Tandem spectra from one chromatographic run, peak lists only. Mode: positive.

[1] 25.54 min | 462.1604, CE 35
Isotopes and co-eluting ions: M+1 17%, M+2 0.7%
166.0820:7
263.2222:2
282.3138:3
300.1008:3
306.0708:1
342.0609:1
346.2419:2
431.0206:3
435.3436:1
444.2525:100

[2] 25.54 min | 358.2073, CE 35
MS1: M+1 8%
132.9124:3
151.0585:100
258.7525:1
295.0314:4
312.8845:20
339.9040:1

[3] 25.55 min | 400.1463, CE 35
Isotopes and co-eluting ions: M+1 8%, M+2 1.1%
135.9563:100
174.9953:1
238.1730:2
268.1607:80
335.8316:3
364.9859:2
381.7438:7
382.8378:4
391.8557:6

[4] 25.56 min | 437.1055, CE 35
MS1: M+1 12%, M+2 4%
149.9586:6
163.9745:2
181.0316:11
234.8593:6
256.0730:3
261.0474:56
288.1516:4
289.3218:4
290.3008:4
307.0826:8
310.2664:18
361.1888:4
391.0159:100
392.1985:32
393.3064:4
401.3924:4
418.3593:6
419.2851:7

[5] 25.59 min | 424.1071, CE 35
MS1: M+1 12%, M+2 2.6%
172.9189:28
262.0146:100
304.1483:2
388.1573:4
406.0684:9

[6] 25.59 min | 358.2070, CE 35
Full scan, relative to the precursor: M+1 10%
132.9965:2
150.9440:100
294.8619:3
312.9716:16

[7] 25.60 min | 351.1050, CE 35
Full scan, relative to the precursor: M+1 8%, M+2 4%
109.0724:8
187.0779:10
188.2332:89
189.0319:15
209.0643:14
221.0008:38
233.0491:8
242.9360:7
253.1187:17
260.2766:7
261.1359:12
263.2314:20
291.0446:12
305.1110:100
307.0989:50
315.3068:20
330.1949:6
333.1530:93

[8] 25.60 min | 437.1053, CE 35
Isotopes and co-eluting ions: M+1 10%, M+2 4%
150.0967:13
164.0747:4
181.0464:19
230.1221:3
261.1111:94
275.1656:9
288.2189:5
290.1103:6
307.1108:26
310.2280:31
311.0140:4
315.2252:9
361.2571:4
391.1729:100
392.3028:57
393.1286:16
400.2096:8
419.1727:19

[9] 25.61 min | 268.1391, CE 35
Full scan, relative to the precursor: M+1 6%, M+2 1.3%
88.8865:17
135.9819:9
180.0464:3
181.9520:2
197.0715:9
212.1371:8
215.1552:2
221.2241:2
226.9371:2
232.7780:68
239.1799:1
249.0139:2
250.1160:21
250.8136:100

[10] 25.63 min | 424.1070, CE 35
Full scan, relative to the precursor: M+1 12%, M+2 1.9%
173.0447:29
213.2465:1
262.0084:100
304.0714:2
388.1617:3
405.1960:1
406.1477:10

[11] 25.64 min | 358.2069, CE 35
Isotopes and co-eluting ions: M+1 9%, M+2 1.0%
132.9958:3
150.9523:100
294.9855:1
312.8660:17

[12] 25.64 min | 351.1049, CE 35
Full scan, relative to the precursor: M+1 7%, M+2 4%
139.0779:7
157.9659:8
176.0185:8
188.1234:100
189.0494:15
219.0203:13
221.0800:29
225.2141:5
245.2458:5
246.1507:5
253.0763:18
263.1255:20
275.1771:5
289.0690:7
305.0529:86
307.1152:32
332.2020:36
333.1321:76

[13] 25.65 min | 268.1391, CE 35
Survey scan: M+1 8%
88.9848:19
135.9608:7
142.8452:2
156.1658:3
163.0200:3
179.8894:5
182.1305:3
197.1159:16
212.1055:13
215.1227:4
222.1770:6
224.1553:4
227.1124:5
232.8647:100
235.8438:2
250.2850:47
250.9953:93
266.1053:2

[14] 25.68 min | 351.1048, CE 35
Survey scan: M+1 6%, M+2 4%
106.0596:13
176.1469:8
186.9267:10
188.1055:100
188.9983:10
219.1090:8
220.9807:41
231.0236:6
253.1025:6
263.0418:11
291.1566:8
305.0342:78
307.1146:51
315.1579:10
321.6939:6
327.7572:6
332.1194:15
333.1284:60

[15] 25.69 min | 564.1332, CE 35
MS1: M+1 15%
166.0906:1
453.1414:100
552.6585:1

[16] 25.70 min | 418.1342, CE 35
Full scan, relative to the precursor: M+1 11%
134.0233:5
135.9247:2
151.9607:11
169.9527:21
321.7532:1
332.2671:25
338.1408:6
339.2507:2
340.0345:3
341.0052:2
356.1771:40
374.2121:100
382.1942:2
400.2188:57

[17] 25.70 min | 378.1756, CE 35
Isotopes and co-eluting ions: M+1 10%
136.9293:69
163.0341:6
181.0016:100
216.0686:8
253.1711:2
276.2332:3
282.1694:1
289.3073:3
307.0461:8
325.0968:7
331.9900:2
342.0154:2
343.2395:4
347.2005:2
360.4425:18
361.1315:46
368.6567:2
369.7483:2

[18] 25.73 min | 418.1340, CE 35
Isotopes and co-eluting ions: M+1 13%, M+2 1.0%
133.9351:5
135.9534:2
152.0414:13
169.9934:25
314.1933:1
332.2269:28
338.1932:6
339.3111:1
340.0398:2
356.1960:40
374.1738:100
382.1243:2
400.1674:56

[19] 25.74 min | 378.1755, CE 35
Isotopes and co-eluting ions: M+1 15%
137.0270:75
163.1154:5
180.8851:100
186.0744:2
216.0878:9
222.9656:2
265.0549:4
289.0486:7
299.1155:2
307.1630:9
316.2009:3
325.0087:7
331.9887:2
342.7153:7
343.3537:3
353.3303:2
360.9496:65
368.9308:1

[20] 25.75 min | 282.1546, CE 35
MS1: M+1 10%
84.9599:28
109.0048:2
141.9893:2
162.9118:6
168.7999:3
180.1597:4
197.0481:2
199.9408:6
211.0430:8
229.0451:100
237.0845:4
245.1199:2
246.8721:44
250.0986:3
264.0699:14
264.8396:16
266.0952:29
267.1779:3

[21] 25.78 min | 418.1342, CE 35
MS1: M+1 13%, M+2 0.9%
133.9865:5
135.9284:2
152.0305:13
169.9801:23
314.1354:1
332.2701:29
338.2047:7
340.0045:2
356.1782:42
374.2110:100
400.1492:55

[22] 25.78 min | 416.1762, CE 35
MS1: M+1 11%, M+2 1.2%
162.8770:4
166.0714:5
222.9830:3
254.2021:3
314.0324:2
320.7044:52
338.3922:14
338.9953:100
370.1255:1
380.2127:2
393.8402:2
398.7782:12
404.0268:1

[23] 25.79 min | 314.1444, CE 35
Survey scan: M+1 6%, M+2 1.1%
134.8875:41
180.0182:1
183.9462:1
278.8311:1
286.3123:1
296.1107:25
296.9166:100

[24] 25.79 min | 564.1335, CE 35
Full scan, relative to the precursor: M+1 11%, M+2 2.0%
166.0093:1
226.8905:2
416.2730:1
453.0703:100
453.6934:1
475.3183:1
505.4418:2
546.1743:1
555.2322:2

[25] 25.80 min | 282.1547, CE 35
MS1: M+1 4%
84.9391:21
103.0012:2
150.1843:1
162.9243:12
199.7976:3
210.8586:4
229.0206:100
235.9599:5
246.2120:4
246.8922:40
258.9402:1
264.0338:14
264.9198:15
266.0725:35
267.2555:3
270.7933:3
272.9938:2
273.7722:1

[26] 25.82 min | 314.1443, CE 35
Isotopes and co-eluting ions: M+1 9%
134.8588:37
180.0180:2
295.0991:1
296.1822:18
296.9479:100
304.9379:1

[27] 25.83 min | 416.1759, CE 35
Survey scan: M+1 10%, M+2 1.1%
162.9852:3
166.0960:7
236.0576:1
254.0434:2
303.0308:2
320.2141:3
320.8761:44
338.9295:100
379.9615:3
380.6989:2
397.0871:3
397.9925:10
398.8853:7

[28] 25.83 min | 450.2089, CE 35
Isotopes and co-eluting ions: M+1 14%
218.1047:5
303.2128:2
365.2609:100
432.2917:1

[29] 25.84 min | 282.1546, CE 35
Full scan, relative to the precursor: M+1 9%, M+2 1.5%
84.9650:22
115.0188:2
163.0532:4
174.0238:3
195.0317:2
199.8069:3
210.9894:4
229.0066:100
235.8526:6
245.0460:4
246.3038:6
246.9232:29
264.2258:23
264.8918:18
266.1591:40
267.0951:3
270.8991:3
273.2155:3

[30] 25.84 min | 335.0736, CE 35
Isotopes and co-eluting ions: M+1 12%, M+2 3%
154.0562:3
172.1605:100
172.9990:26
196.8352:3
202.8661:3
229.0924:3
243.0756:3
247.1349:4
254.0886:5
273.3046:3
288.2534:7
289.0718:37
298.3737:5
302.9728:4
315.2705:5
316.1640:16
317.1978:52
325.7305:4

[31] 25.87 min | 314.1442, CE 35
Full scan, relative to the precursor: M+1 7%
134.9138:51
151.8783:2
180.1618:2
295.3544:4
296.1989:27
296.8530:100
304.7801:2

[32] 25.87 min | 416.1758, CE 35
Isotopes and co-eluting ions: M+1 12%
162.9242:7
166.0445:13
222.8266:4
302.9418:5
312.8090:2
320.2205:5
320.8712:46
338.4112:20
339.0437:100
351.7159:4
369.8144:2
371.3460:2
380.0800:2
381.0704:2
397.4105:4
398.1847:8
398.8521:20
409.2445:2

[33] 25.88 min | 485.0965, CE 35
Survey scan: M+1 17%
338.2400:2
339.0629:2
350.9263:3
356.0930:100
467.1520:8

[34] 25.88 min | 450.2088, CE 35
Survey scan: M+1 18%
218.0788:6
321.2717:1
365.2372:100

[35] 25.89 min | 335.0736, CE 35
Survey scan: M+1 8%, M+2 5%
110.0725:3
136.9342:4
147.0806:3
172.0772:100
173.0210:17
188.1214:3
204.9841:7
228.9429:4
245.1550:6
260.1075:4
277.1116:4
289.1101:30
293.3342:5
307.1753:5
316.1720:20
317.2468:56
318.2696:3
325.6737:17

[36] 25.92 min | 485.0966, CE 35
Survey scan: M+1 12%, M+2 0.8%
338.0838:2
339.1026:2
351.2284:1
356.0904:100
467.1805:9
476.3297:2
476.9707:1

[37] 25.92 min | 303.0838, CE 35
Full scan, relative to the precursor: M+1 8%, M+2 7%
174.1402:8
178.9330:7
185.0437:10
211.1804:8
212.7755:9
215.0408:11
237.0831:11
239.0472:10
242.9866:7
245.0640:6
256.9201:48
259.2528:6
262.0443:23
280.1982:11
284.3157:23
285.1474:100
286.6912:11
293.7336:18

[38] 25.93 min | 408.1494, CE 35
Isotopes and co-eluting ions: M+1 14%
180.1470:2
211.0204:100
228.9340:4
245.8646:3
261.0793:5
279.0409:3
305.2902:3
318.3374:2
320.2167:2
358.3224:2
362.0890:6
363.3199:5
367.2520:3
378.2257:2
389.3739:3
390.3222:11
391.1573:4
395.9778:2

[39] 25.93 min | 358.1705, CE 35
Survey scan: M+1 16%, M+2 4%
105.9679:10
150.9983:33
187.0223:6
196.1854:20
226.0698:6
229.0663:18
259.2445:12
271.8622:6
277.2511:7
294.9893:100
301.2624:6
309.3027:5
311.8870:17
314.0916:6
316.9524:5
335.9181:6
346.0800:14
348.7625:20

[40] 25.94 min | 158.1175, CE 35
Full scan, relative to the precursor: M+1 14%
83.8693:100
116.9176:2

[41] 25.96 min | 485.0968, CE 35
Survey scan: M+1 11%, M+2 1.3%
199.0706:1
321.1331:1
338.1585:1
339.1526:1
356.0800:100
467.2831:7
476.4008:2
477.0083:1

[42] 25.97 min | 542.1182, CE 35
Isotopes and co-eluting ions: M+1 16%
181.0612:1
233.0813:5
310.0716:10
321.1682:4
336.0375:2
337.9882:100
413.0409:87
498.2155:1
524.1340:13

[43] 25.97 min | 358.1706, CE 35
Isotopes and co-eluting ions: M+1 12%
131.8632:4
151.0484:22
196.1545:4
217.0358:4
258.8929:15
271.9830:4
280.0209:4
294.3075:20
295.0330:65
301.7615:3
304.7594:6
314.0847:5
316.7580:18
323.3894:8
331.2552:5
340.2714:100
340.9606:54
349.1019:8

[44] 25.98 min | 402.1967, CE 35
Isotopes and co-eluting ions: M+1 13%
126.9556:5
144.9108:12
162.9456:29
213.9620:3
223.0396:100
240.1214:3
241.1936:4
242.1835:3
270.1610:15
295.1494:3
309.8194:3
324.9726:75
356.1634:3
361.0356:6
384.0373:19
384.8706:45
392.9666:10
393.9456:20

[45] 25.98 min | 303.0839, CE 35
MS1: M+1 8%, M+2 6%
189.0403:6
212.9704:9
218.8109:6
227.0938:5
228.0823:14
236.1931:6
239.0537:12
241.2229:6
248.9928:22
257.0941:74
261.1365:11
262.0609:16
267.0294:19
272.8408:8
275.1330:8
285.2030:100
289.1850:6
291.9250:6

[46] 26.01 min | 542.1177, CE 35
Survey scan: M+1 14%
233.0436:6
310.0599:10
321.0975:4
336.1406:2
338.0064:100
395.2659:1
413.0697:74
524.3128:12

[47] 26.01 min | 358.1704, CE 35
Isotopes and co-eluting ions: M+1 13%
106.0846:6
151.0324:25
154.0924:7
196.0434:18
217.9027:4
229.1128:6
256.0654:9
258.7900:14
277.1804:4
294.9712:100
307.1529:5
316.8663:4
320.3334:6
328.3039:4
335.8259:7
338.6995:5
339.8878:5
348.8839:10

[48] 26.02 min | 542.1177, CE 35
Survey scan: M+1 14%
233.1408:4
310.0914:8
311.1050:1
321.1320:4
338.0353:100
339.1364:14
413.0923:93
414.1838:14
467.1789:1
524.2636:13
525.3122:3

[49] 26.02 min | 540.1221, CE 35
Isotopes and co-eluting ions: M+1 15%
181.1099:1
230.9815:3
233.1355:2
308.1261:13
319.1387:6
336.0339:100
393.1199:1
411.0729:81
465.1921:2
522.1917:14

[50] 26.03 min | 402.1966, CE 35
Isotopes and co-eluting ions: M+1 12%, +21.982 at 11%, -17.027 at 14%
144.9508:10
162.9057:30
204.2326:5
222.9870:100
270.2323:8
290.7617:13
301.1880:5
325.0063:54
353.0665:7
356.3959:6
371.0720:6
372.1490:5
383.9471:22
384.7730:54
387.1411:6
393.6982:55
394.3864:4
395.7509:5

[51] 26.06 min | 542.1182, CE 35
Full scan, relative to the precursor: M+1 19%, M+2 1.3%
233.0691:4
310.1016:9
321.0933:4
338.0818:100
339.0927:7
413.1101:94
414.1106:6
467.1810:1
524.2206:12
525.1547:2

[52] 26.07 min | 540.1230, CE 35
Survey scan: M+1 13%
231.0536:4
233.0538:3
308.0839:11
319.0793:4
336.1096:100
411.0771:73
465.1148:1
477.0934:2
522.3173:12

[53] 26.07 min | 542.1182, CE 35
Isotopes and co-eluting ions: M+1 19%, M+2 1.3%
233.1167:7
234.1092:4
235.1307:2
310.1639:10
311.1499:9
312.1412:5
321.1776:5
322.1541:2
338.0253:78
339.0450:100
340.0753:56
413.0940:44
414.1014:89
415.1115:59
469.2374:1
524.3475:2
525.2264:15
526.2543:16

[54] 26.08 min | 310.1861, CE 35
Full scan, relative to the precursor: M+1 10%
115.9441:3
145.8891:5
148.1320:3
163.9587:34
181.0732:100
195.0086:4
213.1064:16
222.0945:3
234.9879:21
250.0638:2
266.0122:6
275.2960:3
277.8648:2
287.1661:2
292.0007:24
293.0350:19
301.1231:6
301.9150:2

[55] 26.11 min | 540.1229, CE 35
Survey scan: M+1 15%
231.0499:2
233.0654:3
308.0989:11
319.0732:5
336.1037:100
393.0619:1
411.0885:78
465.0059:1
522.2947:10

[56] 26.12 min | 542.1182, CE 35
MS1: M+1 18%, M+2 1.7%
233.0641:5
234.2043:2
235.0981:3
310.1205:7
311.1132:7
312.1661:6
322.1199:2
323.1861:4
333.0848:1
338.0583:79
339.0787:78
340.1282:89
413.1556:44
414.1436:61
415.0947:100
469.2225:2
525.3195:10
526.2780:25

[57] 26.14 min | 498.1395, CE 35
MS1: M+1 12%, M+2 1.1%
276.0073:12
335.3401:2
336.0828:30
360.0481:2
366.4095:2
378.0665:9
420.1023:3
438.0478:100
462.0025:1
479.3023:1
480.2339:2

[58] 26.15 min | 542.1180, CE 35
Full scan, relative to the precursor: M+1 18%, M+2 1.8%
233.1328:4
234.0858:3
235.1441:3
310.0360:8
311.1014:11
312.0966:6
321.1439:5
322.1346:8
323.2184:3
338.0549:93
339.0585:93
340.1068:86
381.0692:5
413.0772:48
414.0903:97
415.1744:100
525.2655:13
526.2717:16

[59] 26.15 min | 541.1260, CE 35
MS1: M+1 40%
231.1317:1
233.0438:1
290.1288:1
308.1623:3
309.1118:1
319.1435:2
320.1182:3
336.0313:100
337.0942:56
346.4165:1
407.0377:1
411.0690:89
412.1649:53
465.2544:2
495.3641:1
522.2868:12
523.2556:13
524.5441:2

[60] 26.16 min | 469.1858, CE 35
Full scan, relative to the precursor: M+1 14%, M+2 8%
229.0920:5
257.1845:6
276.7839:6
303.3496:4
306.1483:9
307.0279:58
335.3610:5
337.1498:6
349.1978:12
363.1474:12
366.8351:14
391.1652:29
407.3810:6
409.1220:100
411.3967:7
425.0894:5
438.1326:6
451.0676:58

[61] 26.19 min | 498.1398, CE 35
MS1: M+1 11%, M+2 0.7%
276.0667:19
318.1644:2
336.0080:30
337.2525:3
360.0744:3
378.0552:12
408.2290:1
420.1212:3
438.0833:100
479.3589:1

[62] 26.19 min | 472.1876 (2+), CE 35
163.0199:17
173.0530:23
201.2768:55
244.6138:27
290.2999:23
310.2797:23
339.1728:61
340.3700:21
359.3147:38
361.0491:91
370.6658:28
436.2362:100
453.3152:32
462.8675:45
463.4968:34
657.5280:30

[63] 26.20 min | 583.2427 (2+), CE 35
299.2787:43
307.0828:12
336.9008:11
346.8435:9
360.3516:25
361.2156:40
374.7706:15
462.9901:10
465.0684:9
471.0601:11
479.0239:16
495.1887:10
537.0090:10
538.7288:14
560.9494:18
564.9501:100
568.2779:12
601.4278:24

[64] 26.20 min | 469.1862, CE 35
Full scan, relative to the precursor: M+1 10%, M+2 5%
187.0746:5
205.0260:7
228.9044:7
240.9768:7
246.8450:7
264.8609:7
307.0528:88
313.0870:7
349.1409:23
363.0948:7
367.2164:48
377.1327:6
391.3968:6
402.9068:8
407.4023:5
409.1511:100
425.2980:9
451.3193:29

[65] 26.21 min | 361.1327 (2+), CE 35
162.9246:14
198.6702:14
219.6623:21
222.8098:17
249.5097:100
250.1266:39
271.0455:50
295.1427:24
309.7139:14
315.1583:25
325.1706:30
330.4085:11
331.1531:23
342.9738:13
439.1086:17
442.4320:15
498.3908:17
499.2543:38

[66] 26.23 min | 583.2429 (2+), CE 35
361.2831:100
381.4430:17
407.2711:22
443.2554:25
444.8497:20
450.3085:17
485.3488:21
495.0211:21
526.3522:16
539.3636:17
541.1655:23
542.9490:30
563.4023:17
565.2056:21
568.7205:49
574.3159:97
615.5225:17
767.3738:17

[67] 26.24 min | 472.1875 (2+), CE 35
222.2839:32
244.1771:17
246.9500:33
307.0792:19
310.2274:44
323.0213:19
356.2997:21
361.0645:100
368.8325:13
386.2563:19
402.3766:24
409.6012:19
442.6168:17
454.4763:49
463.2554:17
747.7596:24

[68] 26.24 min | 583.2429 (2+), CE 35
300.7873:11
318.9175:11
343.2792:11
361.0728:89
365.7599:12
399.4336:11
401.1250:18
449.3799:13
472.0193:100
495.1685:13
498.8869:26
514.9390:16
536.9590:18
547.0049:39
565.3643:26
566.3132:31
574.4901:43
664.3934:13

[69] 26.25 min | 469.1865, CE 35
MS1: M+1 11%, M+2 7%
218.7702:7
247.1877:8
275.1206:3
293.0639:22
306.9889:80
319.0234:7
331.3202:6
349.0618:19
361.0156:3
367.0729:20
371.4246:3
391.1655:16
409.1148:100
424.2112:9
433.0687:3
451.2216:35

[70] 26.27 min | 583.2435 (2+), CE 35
289.1097:12
322.2104:11
361.0930:78
391.0986:11
420.0291:13
450.2603:100
451.5219:15
467.1555:13
479.0820:22
489.3944:11
493.4664:14
538.1185:12
564.3591:13
565.1832:24
695.6408:15
767.1076:13
824.5121:16
943.3394:11

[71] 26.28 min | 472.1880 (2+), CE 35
203.7235:7
262.0315:5
281.2708:7
290.1920:7
310.2326:8
344.8749:6
361.0735:100
418.7859:16
421.8730:5
428.1593:13
451.5866:10
454.4271:21
455.3106:8
499.1838:6

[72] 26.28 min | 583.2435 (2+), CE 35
249.5667:9
270.1942:6
323.1336:8
339.1529:15
361.0720:100
407.3259:16
436.2377:6
451.4490:8
471.9778:85
487.3685:6
542.3032:9
554.6542:7
564.2499:17
565.2481:18
660.6790:8
719.9709:9
920.6399:7
982.4682:7

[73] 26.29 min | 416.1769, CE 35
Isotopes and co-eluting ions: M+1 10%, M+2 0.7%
152.0190:1
162.9427:4
254.0266:1
303.1096:1
320.2102:7
320.9847:46
338.4030:19
339.0212:100
356.1906:2
370.0235:1
398.0254:7
398.8605:9

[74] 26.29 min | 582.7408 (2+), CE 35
243.1940:20
291.1799:20
359.0648:30
361.1176:82
390.2211:35
420.2565:35
421.3121:29
436.1143:25
450.2785:66
471.1503:21
513.8595:21
518.9880:52
530.6059:34
537.2590:28
539.2486:30
564.2278:38
565.1520:100
730.5723:21

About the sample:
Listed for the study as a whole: Petroselinum crispum, blank sample
Acquired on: LTQ-FT (Thermo Fisher Scientific)
This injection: cultivar: Paramount; treatment: cultivation shelf grown, 34S labeled; tissue: shoot
Data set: LC-MS analysis of parsley
